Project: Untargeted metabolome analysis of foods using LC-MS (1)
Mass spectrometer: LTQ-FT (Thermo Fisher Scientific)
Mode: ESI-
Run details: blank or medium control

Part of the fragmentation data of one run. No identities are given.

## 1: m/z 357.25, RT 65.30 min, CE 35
235.96 2
272.04 2
283.18 4
287.40 2
288.94 4
295.06 2
299.13 7
311.09 21
313.21 8
314.08 4
315.23 3
321.22 2
323.30 15
339.25 100
340.10 2
341.39 26

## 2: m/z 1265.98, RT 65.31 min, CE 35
744.32 6
1006.24 9
1105.86 100
1160.47 16
1220.88 49
1247.13 7
1265.86 15

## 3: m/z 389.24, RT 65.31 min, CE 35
130.88 7
144.98 4
199.01 5
201.04 8
214.71 3
219.04 3
227.05 7
233.30 12
243.12 4
245.09 13
254.13 5
259.26 12
261.23 13
287.31 16
288.99 18
292.89 16
295.32 3
309.45 14
311.21 16
315.49 10
317.09 6
320.86 8
327.06 12
329.52 6
331.29 19
339.29 6
341.28 12
343.14 34
344.22 6
345.16 10
353.33 32
354.38 5
371.07 100
372.49 16
373.30 22
379.88 6

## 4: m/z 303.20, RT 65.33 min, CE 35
259.11 2
267.39 2
285.27 100

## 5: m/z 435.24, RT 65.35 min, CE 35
147.15 5
171.27 15
237.76 12
241.02 6
261.19 11
277.56 10
284.97 10
286.14 9
305.06 17
307.02 4
322.46 13
339.23 20
345.31 16
347.97 7
353.33 4
357.06 26
361.92 16
363.52 18
366.88 11
371.68 16
375.10 6
388.02 34
389.04 100
390.90 36
391.58 18
397.31 28
398.97 12
400.20 49
410.36 12
414.97 9
417.02 90
418.25 13
419.13 35
421.32 20
425.60 11
435.04 6

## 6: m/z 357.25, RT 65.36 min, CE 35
213.30 3
215.05 3
283.40 2
295.35 7
310.97 13
313.30 5
323.39 9
339.26 100
340.00 2
341.27 10

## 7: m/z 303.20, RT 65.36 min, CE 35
257.13 2
285.27 100
287.25 3

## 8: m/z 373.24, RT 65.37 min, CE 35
153.26 2
198.99 6
256.99 2
309.18 3
311.33 4
313.32 4
327.19 25
328.32 3
337.29 9
337.92 3
355.33 100
356.16 3
357.24 9

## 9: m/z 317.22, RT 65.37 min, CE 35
270.89 2
273.02 2
281.36 3
299.29 100

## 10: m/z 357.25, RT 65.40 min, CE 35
269.20 4
271.17 4
285.14 3
294.85 3
310.95 15
312.06 4
312.91 3
315.43 3
321.19 5
323.14 6
339.32 100
341.18 13

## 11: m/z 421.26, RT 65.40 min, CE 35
143.23 13
171.22 3
179.06 10
180.87 8
236.80 7
241.05 6
256.13 4
264.74 4
267.39 2
277.01 7
279.03 2
308.14 4
317.11 4
321.33 21
325.27 14
326.02 6
339.39 11
341.18 17
349.70 6
353.73 7
357.34 100
363.96 6
375.25 91
377.17 13
378.05 4
383.20 15
384.55 7
386.46 44
391.70 10
392.57 7
393.34 14
401.48 8
403.36 44
403.97 7
404.86 8
414.07 3

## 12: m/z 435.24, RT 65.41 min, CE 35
216.96 9
286.48 19
287.34 13
353.22 18
361.07 23
363.01 40
371.05 39
408.36 100
417.83 15
435.06 19

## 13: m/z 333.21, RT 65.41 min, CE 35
255.25 5
260.81 3
271.30 9
289.11 4
297.07 10
305.96 2
313.23 2
315.28 100
316.16 2

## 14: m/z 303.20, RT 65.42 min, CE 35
285.22 100
287.33 5

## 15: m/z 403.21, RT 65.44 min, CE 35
116.91 3
156.95 4
171.22 8
172.98 4
201.16 3
203.03 5
211.31 5
213.10 10
218.93 21
253.14 6
256.99 6
271.25 4
272.97 3
275.38 16
287.02 3
289.19 16
301.44 5
303.35 15
306.90 7
323.43 8
325.20 3
329.29 10
335.36 4
339.46 11
343.33 8
357.13 100
357.91 6
358.92 15
360.02 12
365.07 9
367.36 21
373.67 9
375.48 3
384.82 23
385.45 49
386.19 6

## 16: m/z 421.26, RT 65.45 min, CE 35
171.33 3
183.20 3
208.14 8
211.28 11
219.01 7
243.27 9
251.09 14
261.26 3
275.22 4
277.01 3
286.02 7
301.18 12
309.09 6
317.47 9
321.67 12
325.42 36
339.41 4
343.21 4
350.27 17
357.43 46
359.31 3
363.33 10
374.98 76
375.60 7
377.23 11
381.21 22
384.26 10
386.13 74
387.96 8
401.34 9
403.14 100
403.99 15
405.15 18
412.02 3
415.03 4
421.56 8

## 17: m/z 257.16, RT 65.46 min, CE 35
74.98 3
92.86 6
140.95 6
142.81 2
195.34 4
197.30 9
209.23 4
211.09 11
213.14 100
219.89 2
221.20 20
223.24 3
225.04 3
229.23 6
238.60 23
239.31 80
241.25 49
257.17 7

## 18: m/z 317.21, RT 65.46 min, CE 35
255.29 2
271.08 4
273.07 4
283.27 3
299.31 100
301.23 4

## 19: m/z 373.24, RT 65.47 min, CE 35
203.13 5
217.36 2
227.26 4
231.22 3
243.25 4
257.24 2
269.26 4
277.01 2
283.53 4
313.30 3
319.25 2
327.23 9
329.17 7
329.96 4
336.18 3
337.32 25
339.04 4
341.22 2
343.13 2
345.17 4
355.30 100
357.28 17

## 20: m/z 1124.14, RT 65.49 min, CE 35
787.28 24
930.02 36
1050.66 36
1105.91 100

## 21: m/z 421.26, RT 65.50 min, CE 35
129.11 18
133.03 7
160.92 17
167.10 4
210.98 33
254.78 4
275.10 15
291.20 10
292.96 9
295.22 14
299.50 15
308.49 33
321.69 9
325.28 100
329.09 27
339.46 17
346.73 8
352.97 28
353.58 6
357.20 91
358.88 9
363.10 12
365.98 15
375.03 77
376.29 15
377.30 30
379.69 6
383.09 13
385.30 34
386.33 47
389.70 7
394.82 11
399.41 13
402.27 9
403.04 99
403.78 4

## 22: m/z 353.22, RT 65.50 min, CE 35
209.42 2
241.10 3
257.42 4
259.27 12
279.46 2
309.33 8
315.08 2
317.40 5
323.51 3
325.28 2
335.25 100
337.32 22

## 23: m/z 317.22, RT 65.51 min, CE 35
221.24 3
270.93 3
273.20 3
276.52 2
299.24 100
301.31 5

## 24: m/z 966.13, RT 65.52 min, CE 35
481.22 29
649.11 11
667.18 45
701.80 21
712.40 14
758.76 24
805.89 100
876.76 15
881.35 26
889.30 30
893.83 11
897.42 20
922.01 25
942.99 5
947.65 90
948.29 11

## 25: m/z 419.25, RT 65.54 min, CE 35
144.89 15
164.99 4
168.86 5
216.98 3
231.19 5
232.99 12
271.01 7
291.22 12
304.61 7
319.20 4
323.13 14
323.77 5
330.54 5
331.17 19
337.11 21
340.33 8
351.01 6
354.69 21
355.44 38
361.43 18
362.20 4
363.15 29
365.34 20
372.52 40
373.37 86
375.02 10
376.06 11
381.06 7
382.30 4
383.15 10
384.20 16
391.02 4
399.76 4
401.18 100
401.92 4
403.21 31

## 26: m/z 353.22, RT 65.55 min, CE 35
125.73 4
171.30 2
215.50 2
257.41 7
259.33 14
269.33 5
273.18 3
285.06 2
291.16 3
307.11 9
307.95 3
309.15 10
311.40 9
317.20 9
318.13 3
325.33 4
335.25 100
336.34 10
337.34 24

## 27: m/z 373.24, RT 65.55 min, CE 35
241.09 6
271.04 3
285.10 4
299.37 2
301.34 2
304.99 3
311.00 4
313.47 3
327.12 14
329.00 6
337.43 20
339.33 7
341.29 4
355.33 100
356.56 4
357.33 3

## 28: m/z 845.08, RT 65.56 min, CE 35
546.58 20
676.10 100
690.47 12
754.65 75
798.25 17
809.72 10
826.63 19
836.45 24

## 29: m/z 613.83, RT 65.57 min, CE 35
226.83 16
246.00 46
285.10 19
300.98 12
310.97 11
323.87 20
355.24 45
383.40 23
411.22 24
412.47 20
435.47 20
443.32 16
461.35 14
467.36 15
468.37 11
483.91 19
485.25 31
507.74 28
542.27 65
546.57 33
548.96 37
550.38 32
551.38 22
556.42 42
557.38 27
560.07 36
567.42 35
568.11 33
568.83 12
569.45 26
592.09 31
594.98 100
595.70 30
597.17 52
604.90 22
614.00 12

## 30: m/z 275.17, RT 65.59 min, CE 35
257.16 100
259.24 3

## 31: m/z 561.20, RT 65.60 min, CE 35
253.02 11
255.38 25
282.94 30
304.91 9
347.13 19
359.29 13
361.41 23
390.21 27
416.08 7
417.08 20
429.63 23
432.93 11
445.67 20
455.12 42
464.14 82
465.11 11
473.47 27
505.88 38
515.33 93
517.27 22
524.52 15
525.15 50
529.86 18
530.99 25
532.91 13
534.97 23
538.32 42
542.52 54
543.39 100
544.12 53
552.43 21

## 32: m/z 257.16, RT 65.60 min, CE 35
75.09 3
76.86 4
87.02 2
92.83 3
126.99 7
141.09 5
163.24 2
179.02 3
183.30 8
195.10 14
197.14 9
198.95 3
203.14 2
209.23 7
211.10 15
213.20 100
215.29 5
221.15 11
227.40 2
229.09 8
237.04 4
239.07 77
241.19 46
242.92 6

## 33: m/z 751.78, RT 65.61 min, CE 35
421.33 23
482.27 15
533.59 76
583.60 7
585.54 10
656.04 21
657.28 8
665.19 14
667.74 20
683.06 94
699.10 20
704.63 16
705.23 56
706.92 16
708.34 70
728.29 69
733.78 12
735.73 100
742.56 56

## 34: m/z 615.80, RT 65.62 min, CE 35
179.11 14
193.82 14
218.00 9
226.86 3
339.17 8
342.27 7
409.30 24
445.28 12
495.17 11
503.59 14
512.74 13
531.23 9
541.16 6
552.98 10
554.19 8
561.38 5
569.33 100
570.55 36
571.86 15
575.80 10
579.61 47
583.68 12
592.44 10
597.12 15
597.80 10

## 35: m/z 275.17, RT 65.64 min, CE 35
257.23 100

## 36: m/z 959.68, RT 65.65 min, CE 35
728.15 9
818.16 100
912.92 32
933.75 26
940.94 31
941.76 8

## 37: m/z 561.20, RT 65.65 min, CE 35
261.13 13
275.28 9
292.96 6
294.76 22
330.96 7
338.08 21
361.61 20
377.21 7
403.62 18
421.39 66
444.41 86
447.53 20
449.02 32
455.51 15
475.44 12
479.55 12
488.93 20
494.11 38
501.04 10
503.46 17
513.09 41
514.42 29
515.15 100
516.29 38
517.12 11
518.32 9
521.87 68
523.27 14
524.01 20
525.25 35
526.39 20
542.60 46
543.43 61
546.69 6
552.34 19

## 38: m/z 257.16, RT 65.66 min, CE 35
93.00 5
127.00 2
143.23 3
177.35 3
189.06 3
195.02 3
197.05 9
211.17 6
213.20 58
221.11 9
229.00 5
239.24 100
241.20 30

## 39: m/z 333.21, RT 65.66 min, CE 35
221.21 4
227.08 3
235.19 3
237.24 3
247.24 2
253.28 3
255.35 11
265.32 2
269.12 4
271.19 21
273.21 6
287.14 4
292.43 2
297.22 13
299.25 10
315.25 100

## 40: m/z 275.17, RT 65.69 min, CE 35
257.17 100
259.21 3
